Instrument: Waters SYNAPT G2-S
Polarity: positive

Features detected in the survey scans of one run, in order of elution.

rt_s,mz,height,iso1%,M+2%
14,198.940,2.8e4,-,-
15,234.181,1.5e4,-,-
16,331.147,2.0e4,-,-
16,369.103,1.3e4,-,-
17,189.160,3.4e4,-,-
17,347.121,3.2e4,-,-
17,171.149,1.1e4,-,-
17,246.181,5.6e3,-,-
18,137.071,7.1e4,-,-
18,381.079,6.7e4,-,-
18,203.150,4.8e4,-,-
18,250.093,2.6e4,-,-
18,104.107,1.5e4,-,-
18,132.102,1.2e4,-,-
18,185.960,6.5e3,-,-
18,355.154,5.3e3,-,-
18,245.113,4.5e3,-,-
19,365.105,4.9e4,-,-
19,212.103,3.3e4,-,-
19,543.131,3.2e4,-,-
19,141.066,2.8e4,-,-
19,286.139,2.5e4,-,-
19,422.105,2.4e4,-,-
19,195.112,2.3e4,-,-
19,124.087,2.3e4,-,-
19,527.157,2.0e4,-,-
19,189.087,1.8e4,-,-
19,176.103,1.5e4,-,-
19,705.183,1.3e4,-,-
19,118.086,1.2e4,-,-
19,399.143,1.2e4,-,-
19,160.097,1.1e4,-,-
19,298.095,9.8e3,-,-
19,211.107,9.6e3,-,-
19,127.051,8.1e3,-,-
19,125.071,7.8e3,-,-
19,155.081,7.6e3,-,-
19,86.060,7.5e3,-,-
19,689.209,6.4e3,-,-
19,181.097,6.2e3,-,-
19,123.055,5.9e3,-,-
19,128.107,5.6e3,-,-
19,145.030,5.6e3,-,-
19,98.097,5.5e3,-,-
19,109.076,5.1e3,-,-
19,95.061,4.0e3,-,-
19,163.969,3.9e3,-,-
19,305.084,3.9e3,-,-
20,283.140,7.5e4,-,-
20,160.108,4.7e4,-,-
20,261.144,4.4e4,-,-
20,130.086,2.6e4,-,-
20,321.115,2.4e4,-,-
20,361.171,2.4e4,-,-
20,314.123,2.0e4,-,-
20,170.092,2.0e4,-,-
20,215.139,1.5e4,-,-
20,121.065,1.4e4,-,-
20,207.113,1.4e4,-,-
20,227.116,1.2e4,20,-
20,84.081,1.1e4,-,-
20,245.150,1.1e4,-,-
20,112.112,8.6e3,-,-
20,453.124,7.7e3,-,-
20,142.086,7.5e3,-,-
20,85.029,6.5e3,-,-
20,196.963,5.7e3,-,-
20,127.087,5.2e3,-,-
20,110.071,5.0e3,-,-
20,156.077,4.9e3,-,-
20,276.118,4.7e3,-,-
20,124.076,4.0e3,-,-
20,189.123,3.9e3,-,-
20,200.985,3.9e3,-,-
20,194.092,3.5e3,-,-
21,301.150,6.1e4,-,-
21,186.087,5.6e4,-,-
21,126.092,5.2e4,-,-
21,269.124,4.2e4,-,-
21,262.128,2.6e4,-,-
21,230.113,2.5e4,-,-
21,347.155,2.3e4,-,-
21,180.101,2.0e4,-,-
21,306.154,2.0e4,-,-
21,291.104,1.4e4,-,-
21,319.160,1.3e4,-,-
21,140.107,1.2e4,-,-
21,318.129,1.1e4,-,-
21,255.134,1.1e4,-,-
21,258.109,9.9e3,-,-
21,248.113,9.9e3,-,-
21,228.098,9.7e3,-,-
21,317.170,7.6e3,-,-
21,242.102,7.3e3,-,-
21,211.069,6.8e3,-,-
21,290.123,6.5e3,-,-
21,168.065,6.4e3,-,-
21,216.098,6.2e3,-,-
21,241.129,6.1e3,-,-
21,304.150,5.9e3,-,-
